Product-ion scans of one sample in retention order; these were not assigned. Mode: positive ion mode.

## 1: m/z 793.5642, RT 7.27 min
89.061 / 0.01
133.085 / 0.01
215.126 / 0.01
271.150 / 0.01
283.258 / 0.01
309.281 / 0.01
789.420 / 0.01
789.468 / 0.01
789.502 / 0.02
789.625 / 0.01
790.013 / 0.01
790.445 / 0.01
790.508 / 0.01
790.607 / 0.01
790.967 / 0.01
791.464 / 0.01
791.535 / 0.02
793.565 / 1.00

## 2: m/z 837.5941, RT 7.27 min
89.059 / 0.01
177.113 / 0.01
184.071 / 0.02
215.128 / 0.01
227.123 / 0.01
309.278 / 0.01
775.534 / 0.01
833.475 / 0.01
833.526 / 0.01
833.647 / 0.02
834.040 / 0.01
834.491 / 0.01
834.555 / 0.01
834.647 / 0.01
835.529 / 0.02
835.567 / 0.02
837.593 / 1.00

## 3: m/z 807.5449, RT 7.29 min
184.072 / 0.01
283.263 / 0.01
284.268 / 0.01
551.307 / 0.01
803.592 / 0.01
804.512 / 0.04
805.015 / 0.03
805.517 / 0.03
806.013 / 0.01
807.545 / 1.00

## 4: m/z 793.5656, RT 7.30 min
89.059 / 0.01
307.270 / 0.01
309.282 / 0.01
310.279 / 0.01
325.278 / 0.01
789.489 / 0.01
789.618 / 0.01
789.996 / 0.01
790.467 / 0.01
790.503 / 0.01
790.598 / 0.01
791.477 / 0.01
791.544 / 0.01
793.565 / 1.00

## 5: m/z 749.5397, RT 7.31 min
89.059 / 0.01
133.082 / 0.01
215.127 / 0.01
254.142 / 0.01
283.260 / 0.01
309.279 / 0.02
745.492 / 0.01
745.980 / 0.01
746.411 / 0.01
746.495 / 0.01
746.975 / 0.01
747.455 / 0.01
747.521 / 0.02
747.973 / 0.01
749.538 / 1.00

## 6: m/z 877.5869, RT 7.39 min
89.056 / 0.01
133.083 / 0.01
143.108 / 0.01
177.115 / 0.01
183.210 / 0.01
199.129 / 0.01
283.269 / 0.01
285.279 / 0.01
309.277 / 0.02
310.283 / 0.03
311.283 / 0.01
315.299 / 0.01
349.119 / 0.01
439.321 / 0.01
595.334 / 0.02
596.325 / 0.01
859.628 / 0.01
873.565 / 0.01
873.633 / 0.03
874.557 / 0.02
874.657 / 0.01
875.568 / 0.02
876.031 / 0.01
877.586 / 1.00

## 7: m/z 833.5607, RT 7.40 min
133.087 / 0.01
184.071 / 0.01
309.277 / 0.02
310.279 / 0.02
551.301 / 0.01
829.601 / 0.02
830.540 / 0.01
830.606 / 0.01
831.530 / 0.01
831.619 / 0.01
833.559 / 1.00

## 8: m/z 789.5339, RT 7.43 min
133.087 / 0.01
184.069 / 0.01
309.276 / 0.02
310.283 / 0.01
507.279 / 0.02
785.577 / 0.02
786.581 / 0.01
787.500 / 0.01
789.533 / 1.00

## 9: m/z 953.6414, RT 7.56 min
89.059 / 0.01
199.146 / 0.01
309.276 / 0.01
311.293 / 0.01
312.292 / 0.01
437.327 / 0.01
481.355 / 0.01
523.362 / 0.01
669.371 / 0.01
943.600 / 0.01
949.612 / 0.01
949.692 / 0.02
950.071 / 0.01
950.579 / 0.01
950.677 / 0.01
951.613 / 0.01
952.064 / 0.01
953.642 / 1.00

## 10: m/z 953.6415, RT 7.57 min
215.127 / 0.01
309.279 / 0.01
311.297 / 0.01
669.364 / 0.01
932.681 / 0.01
949.604 / 0.01
950.609 / 0.01
950.689 / 0.01
951.630 / 0.01
952.107 / 0.01
953.641 / 1.00

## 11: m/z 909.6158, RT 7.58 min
309.280 / 0.01
311.296 / 0.01
312.300 / 0.01
437.329 / 0.01
625.352 / 0.01
626.343 / 0.01
888.637 / 0.01
905.540 / 0.01
905.587 / 0.01
905.661 / 0.02
906.582 / 0.01
906.624 / 0.01
906.677 / 0.01
907.543 / 0.01
907.603 / 0.01
908.072 / 0.02
909.613 / 1.00

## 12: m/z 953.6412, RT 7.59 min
133.081 / 0.01
309.280 / 0.01
311.297 / 0.01
312.294 / 0.01
523.360 / 0.01
669.358 / 0.01
670.374 / 0.01
949.608 / 0.02
949.703 / 0.01
950.612 / 0.01
950.692 / 0.01
951.597 / 0.02
952.091 / 0.01
953.640 / 1.00

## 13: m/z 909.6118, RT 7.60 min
191.146 / 0.01
309.280 / 0.01
311.292 / 0.01
312.298 / 0.01
323.252 / 0.01
625.342 / 0.01
905.582 / 0.02
905.674 / 0.01
906.086 / 0.01
906.571 / 0.01
906.679 / 0.01
907.583 / 0.03
907.647 / 0.01
908.107 / 0.01
909.614 / 1.00

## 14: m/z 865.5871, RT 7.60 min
184.071 / 0.01
309.277 / 0.01
311.292 / 0.01
312.292 / 0.01
323.262 / 0.01
385.215 / 0.01
523.402 / 0.01
581.314 / 0.02
582.310 / 0.01
732.461 / 0.01
807.572 / 0.01
846.538 / 0.01
861.538 / 0.02
861.598 / 0.01
861.630 / 0.01
862.052 / 0.01
862.568 / 0.01
862.666 / 0.01
863.018 / 0.01
863.552 / 0.06
864.056 / 0.04
865.587 / 1.00

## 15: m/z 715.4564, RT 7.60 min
87.045 / 0.02
133.082 / 0.02
134.087 / 0.01
184.071 / 0.03
199.128 / 0.03
227.124 / 0.02
243.150 / 0.02
267.122 / 0.02
276.150 / 0.01
283.265 / 0.02
297.275 / 0.03
309.280 / 0.03
310.280 / 0.01
311.294 / 0.23
312.301 / 0.05
361.243 / 0.01
426.310 / 0.01
430.232 / 0.01
443.305 / 0.01
515.398 / 0.01
657.454 / 0.02
704.964 / 0.02
711.938 / 0.02
712.439 / 0.04
712.484 / 0.03
712.975 / 0.11
713.469 / 0.10
715.452 / 1.00

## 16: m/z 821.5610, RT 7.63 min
147.118 / 0.01
177.109 / 0.01
184.073 / 0.01
278.173 / 0.01
283.271 / 0.01
309.275 / 0.02
311.283 / 0.01
312.295 / 0.01
321.249 / 0.01
538.293 / 0.01
780.563 / 0.01
817.504 / 0.01
817.717 / 0.01
818.021 / 0.02
818.461 / 0.01
818.511 / 0.03
818.578 / 0.01
819.028 / 0.02
819.355 / 0.01
819.527 / 0.16
820.025 / 0.11
821.560 / 1.00

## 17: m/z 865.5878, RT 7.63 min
89.059 / 0.01
133.082 / 0.01
184.073 / 0.01
215.115 / 0.01
245.134 / 0.01
309.279 / 0.01
310.281 / 0.01
311.293 / 0.01
312.297 / 0.01
437.336 / 0.01
457.336 / 0.01
581.309 / 0.01
697.350 / 0.01
850.544 / 0.01
853.554 / 0.01
861.523 / 0.01
861.592 / 0.01
861.649 / 0.01
862.003 / 0.01
862.530 / 0.02
862.617 / 0.01
863.043 / 0.01
863.557 / 0.04
863.995 / 0.01
864.051 / 0.03
865.589 / 1.00

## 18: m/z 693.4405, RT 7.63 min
177.110 / 0.03
177.130 / 0.03
184.071 / 0.07
201.165 / 0.02
215.129 / 0.03
222.135 / 0.03
239.182 / 0.03
239.199 / 0.03
292.160 / 0.03
309.281 / 0.06
311.298 / 0.11
312.303 / 0.06
321.240 / 0.03
325.197 / 0.03
329.303 / 0.05
353.207 / 0.03
353.314 / 0.03
419.224 / 0.04
682.440 / 0.03
688.271 / 0.03
689.487 / 0.30
689.564 / 0.03
689.923 / 0.06
690.486 / 0.47
690.954 / 0.14
691.474 / 0.28
691.903 / 0.04
693.441 / 1.00

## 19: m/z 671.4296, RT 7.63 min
89.061 / 0.02
121.101 / 0.01
133.085 / 0.03
177.111 / 0.02
184.074 / 0.02
189.112 / 0.02
227.124 / 0.02
283.260 / 0.03
297.274 / 0.02
306.220 / 0.01
309.270 / 0.03
311.292 / 0.22
312.288 / 0.04
333.213 / 0.02
366.253 / 0.01
415.232 / 0.02
621.407 / 0.01
627.844 / 0.01
660.429 / 0.02
661.406 / 0.02
661.455 / 0.01
667.913 / 0.03
668.410 / 0.02
668.449 / 0.03
668.938 / 0.10
669.450 / 0.09
669.503 / 0.01
671.427 / 1.00

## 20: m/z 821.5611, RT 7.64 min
89.059 / 0.01
133.084 / 0.01
184.073 / 0.01
187.133 / 0.01
199.134 / 0.01
215.124 / 0.01
283.261 / 0.01
307.258 / 0.01
309.278 / 0.01
310.291 / 0.01
311.295 / 0.01
312.298 / 0.01
323.262 / 0.01
513.303 / 0.01
537.293 / 0.01
817.476 / 0.01
817.526 / 0.01
817.604 / 0.02
817.992 / 0.01
818.056 / 0.01
818.517 / 0.02
818.611 / 0.01
819.019 / 0.01
819.435 / 0.01
819.528 / 0.09
820.024 / 0.10
821.561 / 1.00

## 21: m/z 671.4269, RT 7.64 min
85.105 / 0.03
87.044 / 0.03
125.134 / 0.03
133.084 / 0.02
199.132 / 0.02
199.150 / 0.03
215.129 / 0.03
221.144 / 0.04
227.126 / 0.04
239.160 / 0.02
298.279 / 0.03
309.280 / 0.05
311.295 / 0.18
312.301 / 0.07
313.271 / 0.03
313.306 / 0.02
397.226 / 0.03
573.344 / 0.02
650.573 / 0.02
660.421 / 0.03
667.913 / 0.05
668.412 / 0.06
668.487 / 0.03
668.948 / 0.12
669.087 / 0.03
669.447 / 0.19
669.890 / 0.03
671.429 / 1.00

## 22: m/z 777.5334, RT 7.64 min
133.086 / 0.01
155.111 / 0.01
177.111 / 0.01
184.071 / 0.01
215.126 / 0.01
253.148 / 0.01
269.192 / 0.01
283.260 / 0.02
309.279 / 0.05
310.282 / 0.01
311.298 / 0.02
312.292 / 0.01
339.248 / 0.01
397.306 / 0.01
449.264 / 0.01
493.250 / 0.02
494.267 / 0.01
638.426 / 0.01
768.516 / 0.01
773.473 / 0.01
773.520 / 0.01
774.025 / 0.01
774.485 / 0.02
774.577 / 0.01
774.993 / 0.01
775.501 / 0.22
775.999 / 0.18
777.533 / 1.00

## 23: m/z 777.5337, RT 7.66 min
89.061 / 0.01
184.076 / 0.01
194.086 / 0.01
209.098 / 0.01
215.132 / 0.01
283.263 / 0.01
309.277 / 0.04
310.281 / 0.01
311.288 / 0.01
319.232 / 0.01
321.241 / 0.01
345.201 / 0.01
348.260 / 0.01
493.258 / 0.01
621.375 / 0.01
682.922 / 0.01
710.513 / 0.01
773.447 / 0.02
773.499 / 0.02
773.569 / 0.01
774.016 / 0.01
774.500 / 0.04
774.564 / 0.02
774.992 / 0.02
775.326 / 0.01
775.499 / 0.26
776.000 / 0.23
777.535 / 1.00

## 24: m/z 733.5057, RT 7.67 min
147.115 / 0.01
167.105 / 0.01
177.123 / 0.01
184.070 / 0.01
195.108 / 0.01
199.136 / 0.01
215.129 / 0.01
219.121 / 0.01
221.143 / 0.01
227.198 / 0.01
239.162 / 0.01
283.247 / 0.01
309.279 / 0.06
310.284 / 0.01
311.291 / 0.02
321.236 / 0.01
449.233 / 0.01
481.324 / 0.01
551.150 / 0.01
729.776 / 0.02
729.964 / 0.01
730.460 / 0.05
730.514 / 0.01
730.962 / 0.01
731.144 / 0.01
731.475 / 0.30
731.975 / 0.22
733.507 / 1.00

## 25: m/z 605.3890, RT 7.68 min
85.101 / 0.02
87.042 / 0.03
89.058 / 0.04
107.046 / 0.02
133.080 / 0.03
177.116 / 0.02
183.217 / 0.02
189.105 / 0.02
210.122 / 0.04
221.135 / 0.02
283.261 / 0.03
304.677 / 0.02
309.283 / 0.02
310.284 / 0.02
311.293 / 0.35
312.301 / 0.06
329.198 / 0.02
456.375 / 0.02
529.828 / 0.02
594.899 / 0.02
601.424 / 0.03
601.871 / 0.02
602.433 / 0.49
602.910 / 0.08
603.378 / 0.03
603.434 / 0.17
603.879 / 0.03
605.389 / 1.00

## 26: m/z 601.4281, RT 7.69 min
89.060 / 0.02
113.055 / 0.01
133.085 / 0.02
134.087 / 0.01
177.111 / 0.01
199.131 / 0.01
204.156 / 0.01
241.164 / 0.01
276.170 / 0.01
283.256 / 0.01
309.278 / 0.03
310.286 / 0.01
311.296 / 0.16
312.302 / 0.01
321.235 / 0.01
347.193 / 0.01
355.329 / 0.02
375.736 / 0.01
396.180 / 0.01
423.277 / 0.01
551.289 / 0.01
583.438 / 0.02
598.397 / 0.09
598.479 / 0.01
598.895 / 0.07
599.388 / 0.03
599.430 / 0.02
601.430 / 1.00

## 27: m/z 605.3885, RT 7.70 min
81.067 / 0.02
89.058 / 0.04
145.105 / 0.03
160.118 / 0.02
177.118 / 0.02
183.089 / 0.01
243.161 / 0.02
295.190 / 0.01
309.275 / 0.02
311.292 / 0.15
312.303 / 0.04
313.204 / 0.02
343.247 / 0.02
417.353 / 0.02
442.728 / 0.02
571.349 / 0.02
594.416 / 0.02
601.420 / 0.02
601.462 / 0.02
601.882 / 0.02
602.431 / 0.37
602.882 / 0.02
602.906 / 0.03
603.393 / 0.06
603.430 / 0.12
603.749 / 0.02
603.880 / 0.02
605.388 / 1.00

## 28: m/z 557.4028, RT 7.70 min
133.081 / 0.02
139.036 / 0.02
148.121 / 0.02
179.099 / 0.03
187.151 / 0.02
215.124 / 0.03
223.123 / 0.02
241.147 / 0.02
247.172 / 0.02
261.132 / 0.02
273.126 / 0.02
311.298 / 0.06
349.266 / 0.03
351.256 / 0.02
421.259 / 0.02
461.296 / 0.02
515.383 / 0.03
516.369 / 0.03
543.324 / 0.02
551.353 / 0.02
554.366 / 0.15
554.443 / 0.02
554.878 / 0.12
555.373 / 0.10
555.420 / 0.05
555.572 / 0.02
555.879 / 0.02
557.404 / 1.00

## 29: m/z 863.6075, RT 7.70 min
131.090 / 0.03
177.164 / 0.03
199.132 / 0.03
229.135 / 0.02
233.044 / 0.02
254.154 / 0.02
264.240 / 0.02
309.279 / 0.05
350.319 / 0.02
393.171 / 0.02
409.113 / 0.02
565.330 / 0.02
609.369 / 0.02
669.072 / 0.02
783.510 / 0.02
843.536 / 0.02
849.488 / 0.02
852.016 / 0.02
859.530 / 0.11
860.032 / 0.13
860.520 / 0.09
860.664 / 0.03
860.723 / 0.03
861.013 / 0.06
861.554 / 0.11
861.670 / 0.04
862.029 / 0.03
863.607 / 1.00

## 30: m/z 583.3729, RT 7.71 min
87.043 / 0.03
89.057 / 0.03
125.097 / 0.02
133.084 / 0.05
135.122 / 0.02
166.096 / 0.02
177.112 / 0.05
210.127 / 0.02
221.130 / 0.03
261.131 / 0.02
265.253 / 0.02
280.220 / 0.02
309.283 / 0.02
311.263 / 0.02
311.297 / 0.13
312.299 / 0.04
339.253 / 0.02
385.164 / 0.02
394.702 / 0.02
413.397 / 0.02
430.393 / 0.02
558.032 / 0.04
572.877 / 0.02
580.357 / 0.02
580.877 / 0.03
581.372 / 0.06
581.867 / 0.03
583.372 / 1.00

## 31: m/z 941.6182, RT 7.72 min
133.065 / 0.01
199.134 / 0.01
215.125 / 0.01
227.202 / 0.01
234.215 / 0.01
271.160 / 0.01
283.262 / 0.02
287.140 / 0.01
309.282 / 0.01
311.292 / 0.01
325.271 / 0.01
393.222 / 0.01
396.318 / 0.01
435.872 / 0.01
473.824 / 0.01
655.383 / 0.01
687.816 / 0.01
696.422 / 0.01
822.527 / 0.01
936.660 / 0.01
937.612 / 0.03
937.654 / 0.04
938.596 / 0.02
938.673 / 0.02
939.576 / 0.03
939.658 / 0.12
940.088 / 0.01
941.618 / 1.00

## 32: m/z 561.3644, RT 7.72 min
89.060 / 0.06
97.107 / 0.02
99.030 / 0.02
107.084 / 0.02
133.087 / 0.03
166.086 / 0.02
177.096 / 0.02
254.202 / 0.02
281.290 / 0.02
283.264 / 0.02
285.279 / 0.03
309.193 / 0.02
309.279 / 0.02
311.297 / 0.25
312.297 / 0.08
313.299 / 0.03
325.345 / 0.02
352.332 / 0.02
377.202 / 0.03
401.269 / 0.02
420.319 / 0.02
472.323 / 0.02
487.311 / 0.02
550.358 / 0.02
558.406 / 0.15
559.366 / 0.08
559.402 / 0.06
561.360 / 1.00

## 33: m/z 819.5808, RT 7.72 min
117.091 / 0.02
133.085 / 0.03
135.115 / 0.02
184.071 / 0.13
215.120 / 0.03
275.193 / 0.03
283.267 / 0.03
291.190 / 0.02
309.275 / 0.06
310.287 / 0.02
311.295 / 0.06
653.539 / 0.03
790.504 / 0.02
800.580 / 0.02
801.541 / 0.02
806.860 / 0.02
815.508 / 0.25
815.650 / 0.02
815.693 / 0.05
816.008 / 0.27
816.513 / 0.20
816.663 / 0.02
816.723 / 0.03
817.006 / 0.06
817.525 / 0.14
817.595 / 0.05
818.015 / 0.03
819.581 / 1.00

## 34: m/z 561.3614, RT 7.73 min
87.042 / 0.01
90.049 / 0.01
97.101 / 0.01
102.066 / 0.02
133.084 / 0.02
140.069 / 0.02
150.146 / 0.02
166.090 / 0.02
175.093 / 0.02
187.096 / 0.01
188.108 / 0.02
192.110 / 0.01
210.112 / 0.03
283.263 / 0.01
309.284 / 0.01
310.083 / 0.01
311.293 / 0.17
312.295 / 0.03
395.368 / 0.01
417.743 / 0.01
548.183 / 0.01
550.362 / 0.02
551.739 / 0.02
558.359 / 0.04
558.418 / 0.03
558.875 / 0.02
559.386 / 0.06
561.361 / 1.00

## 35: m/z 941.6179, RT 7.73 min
133.086 / 0.01
151.073 / 0.01
171.139 / 0.01
191.116 / 0.01
199.089 / 0.01
227.202 / 0.01
241.207 / 0.01
254.130 / 0.01
259.158 / 0.01
283.263 / 0.01
309.288 / 0.02
311.290 / 0.03
360.320 / 0.01
396.315 / 0.01
615.434 / 0.01
632.431 / 0.01
771.470 / 0.02
776.899 / 0.01
820.446 / 0.01
913.039 / 0.01
936.275 / 0.01
937.453 / 0.01
937.641 / 0.03
937.888 / 0.01
938.616 / 0.03
939.100 / 0.01
939.656 / 0.15
941.619 / 1.00

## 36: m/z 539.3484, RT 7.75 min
87.082 / 0.01
89.060 / 0.03
107.045 / 0.01
109.098 / 0.01
111.082 / 0.02
124.080 / 0.01
129.092 / 0.01
133.084 / 0.02
177.109 / 0.02
183.062 / 0.01
188.106 / 0.01
215.128 / 0.01
263.202 / 0.01
276.100 / 0.01
283.267 / 0.02
311.294 / 0.14
312.294 / 0.03
343.244 / 0.01
421.242 / 0.01
439.258 / 0.01
447.265 / 0.01
466.369 / 0.01
519.430 / 0.01
525.289 / 0.01
532.076 / 0.01
537.247 / 0.01
537.371 / 0.05
539.349 / 1.00

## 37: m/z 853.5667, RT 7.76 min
133.085 / 0.01
135.078 / 0.01
151.115 / 0.01
186.080 / 0.01
215.128 / 0.01
283.256 / 0.01
287.143 / 0.01
307.256 / 0.01
309.275 / 0.03
311.290 / 0.01
312.292 / 0.01
335.221 / 0.01
553.312 / 0.01
569.438 / 0.01
719.690 / 0.01
843.505 / 0.01
849.525 / 0.01
849.587 / 0.02
850.023 / 0.01
850.551 / 0.02
850.972 / 0.01
851.027 / 0.01
851.177 / 0.01
851.443 / 0.01
851.609 / 0.19
851.936 / 0.01
852.016 / 0.01
853.565 / 1.00

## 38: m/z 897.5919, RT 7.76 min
123.080 / 0.02
133.084 / 0.05
171.136 / 0.03
177.103 / 0.02
184.072 / 0.02
227.130 / 0.03
227.199 / 0.04
283.266 / 0.05
307.264 / 0.03
309.282 / 0.05
311.293 / 0.11
312.295 / 0.03
447.332 / 0.02
479.243 / 0.04
567.361 / 0.02
597.397 / 0.02
639.490 / 0.02
843.561 / 0.02
891.524 / 0.02
893.484 / 0.02
893.594 / 0.12
894.005 / 0.02
894.582 / 0.14
895.038 / 0.02
895.092 / 0.03
895.633 / 0.36
896.061 / 0.03
897.590 / 1.00

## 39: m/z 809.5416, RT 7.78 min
89.059 / 0.01
93.069 / 0.01
129.069 / 0.01
184.074 / 0.03
185.076 / 0.01
227.125 / 0.01
241.127 / 0.01
262.101 / 0.01
271.156 / 0.01
287.143 / 0.01
309.277 / 0.03
310.284 / 0.01
311.294 / 0.01
337.237 / 0.01
454.269 / 0.01
627.339 / 0.01
727.450 / 0.01
765.508 / 0.01
789.512 / 0.01
805.529 / 0.03
805.582 / 0.01
805.995 / 0.01
806.496 / 0.01
806.541 / 0.03
807.028 / 0.02
807.581 / 0.18
807.963 / 0.01
809.539 / 1.00

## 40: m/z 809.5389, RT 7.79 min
123.082 / 0.01
133.100 / 0.01
177.107 / 0.01
184.073 / 0.04
203.148 / 0.01
225.112 / 0.01
283.258 / 0.01
287.138 / 0.01
309.278 / 0.02
311.292 / 0.03
385.204 / 0.01
435.231 / 0.01
480.269 / 0.01
527.320 / 0.01
606.403 / 0.01
635.463 / 0.01
719.886 / 0.01
789.484 / 0.01
798.509 / 0.01
805.517 / 0.03
806.003 / 0.01
806.435 / 0.01
806.529 / 0.04
806.648 / 0.01
807.008 / 0.02
807.579 / 0.16
808.005 / 0.01
809.538 / 1.00

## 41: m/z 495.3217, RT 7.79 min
86.104 / 0.03
103.074 / 0.02
113.140 / 0.02
117.080 / 0.03
127.026 / 0.02
128.077 / 0.02
133.086 / 0.05
144.076 / 0.02
155.108 / 0.02
158.094 / 0.02
166.091 / 0.02
194.109 / 0.02
201.144 / 0.02
205.118 / 0.02
210.122 / 0.03
240.156 / 0.02
263.164 / 0.02
263.253 / 0.02
265.156 / 0.03
267.275 / 0.02
285.217 / 0.02
311.293 / 0.12
321.326 / 0.02
453.344 / 0.03
454.333 / 0.05
476.403 / 0.03
478.353 / 0.02
495.323 / 1.00

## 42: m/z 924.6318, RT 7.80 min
227.199 / 0.03
311.300 / 0.01
639.357 / 0.01
920.669 / 0.01
921.581 / 0.01
922.010 / 0.03
923.022 / 0.01
924.632 / 1.00

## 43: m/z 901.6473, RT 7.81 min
89.059 / 0.07
123.078 / 0.02
133.085 / 0.08
177.115 / 0.04
215.121 / 0.03
227.198 / 0.06
275.274 / 0.02
309.277 / 0.03
311.295 / 1.00
312.298 / 0.22
313.303 / 0.06
443.372 / 0.03
897.602 / 0.08
898.578 / 0.05
899.520 / 0.02
899.577 / 0.05
899.662 / 0.02
900.040 / 0.03
900.088 / 0.02
901.647 / 0.23

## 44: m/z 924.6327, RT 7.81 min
133.084 / 0.01
177.114 / 0.01
227.202 / 0.05
311.292 / 0.02
312.299 / 0.01
639.352 / 0.02
920.597 / 0.02
920.696 / 0.01
921.557 / 0.01
921.650 / 0.01
922.016 / 0.06
922.623 / 0.02
923.002 / 0.01
924.632 / 1.00

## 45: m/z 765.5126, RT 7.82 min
97.101 / 0.02
133.086 / 0.01
159.115 / 0.01
177.114 / 0.02
199.134 / 0.02
235.093 / 0.01
239.162 / 0.01
246.112 / 0.01
283.266 / 0.01
309.279 / 0.03
311.292 / 0.07
312.296 / 0.01
341.249 / 0.01
393.208 / 0.01
495.238 / 0.01
622.887 / 0.01
689.536 / 0.02
703.495 / 0.01
704.503 / 0.02
731.542 / 0.01
761.505 / 0.17
761.968 / 0.02
762.504 / 0.20
763.003 / 0.02
763.552 / 0.34
763.749 / 0.01
763.975 / 0.01
765.514 / 1.00

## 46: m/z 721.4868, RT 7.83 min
127.150 / 0.01
133.084 / 0.01
148.092 / 0.01
177.110 / 0.01
184.065 / 0.01
189.118 / 0.01
199.131 / 0.01
255.160 / 0.01
271.282 / 0.01
277.141 / 0.01
309.277 / 0.02
311.293 / 0.04
324.269 / 0.01
407.188 / 0.01
541.376 / 0.01
660.478 / 0.02
701.513 / 0.01
705.390 / 0.01
716.456 / 0.01
717.472 / 0.03
718.273 / 0.01
718.351 / 0.01
718.480 / 0.16
718.949 / 0.02
719.433 / 0.01
719.528 / 0.25
719.952 / 0.01
721.487 / 1.00

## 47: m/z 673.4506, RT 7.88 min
117.090 / 0.01
133.085 / 0.01
172.124 / 0.01
175.103 / 0.02
199.084 / 0.01
218.204 / 0.01
231.107 / 0.01
261.176 / 0.01
292.727 / 0.01
309.281 / 0.04
312.296 / 0.01
363.162 / 0.02
389.185 / 0.01
401.226 / 0.01
407.186 / 0.01
408.188 / 0.02
469.366 / 0.01
615.451 / 0.04
616.456 / 0.02
617.459 / 0.01
631.387 / 0.01
669.449 / 0.05
669.952 / 0.01
670.458 / 0.13
670.563 / 0.02
671.465 / 0.14
671.919 / 0.02
673.450 / 1.00

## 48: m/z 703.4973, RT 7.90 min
419.223 / 0.01
703.498 / 1.00

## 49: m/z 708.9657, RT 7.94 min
105.072 / 0.01
108.092 / 0.01
117.091 / 0.06
118.093 / 0.02
123.117 / 0.01
126.085 / 0.01
133.084 / 0.02
175.132 / 0.05
177.113 / 0.03
227.127 / 0.01
262.194 / 0.03
284.266 / 0.02
291.219 / 0.01
309.189 / 0.02
311.293 / 0.06
336.247 / 0.02
419.211 / 0.01
511.259 / 0.01
583.356 / 0.02
697.974 / 0.04
698.470 / 0.02
704.528 / 0.02
705.501 / 0.47
705.987 / 0.11
706.492 / 0.17
706.985 / 0.06
707.439 / 0.02
708.966 / 1.00

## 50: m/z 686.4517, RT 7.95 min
89.057 / 0.02
122.068 / 0.01
125.132 / 0.01
133.083 / 0.02
144.074 / 0.02
155.096 / 0.01
166.091 / 0.01
177.115 / 0.03
178.118 / 0.01
232.136 / 0.01
243.148 / 0.01
276.156 / 0.01
292.247 / 0.01
309.281 / 0.02
311.299 / 0.02
312.297 / 0.02
495.376 / 0.02
549.321 / 0.01
560.341 / 0.01
653.456 / 0.01
665.486 / 0.01
675.461 / 0.01
675.976 / 0.01
676.463 / 0.01
683.971 / 0.13
684.475 / 0.09
684.547 / 0.01
686.450 / 1.00

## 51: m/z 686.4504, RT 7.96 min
89.061 / 0.03
95.054 / 0.02
123.117 / 0.01
133.084 / 0.06
144.079 / 0.02
167.100 / 0.01
177.108 / 0.03
188.102 / 0.02
193.129 / 0.01
207.122 / 0.01
221.138 / 0.01
227.202 / 0.02
232.137 / 0.01
277.215 / 0.02
309.278 / 0.06
311.290 / 0.02
341.337 / 0.02
342.194 / 0.01
644.107 / 0.02
653.455 / 0.01
667.448 / 0.02
675.454 / 0.02
675.971 / 0.03
683.460 / 0.03
683.976 / 0.15
684.482 / 0.07
684.553 / 0.02
686.449 / 1.00
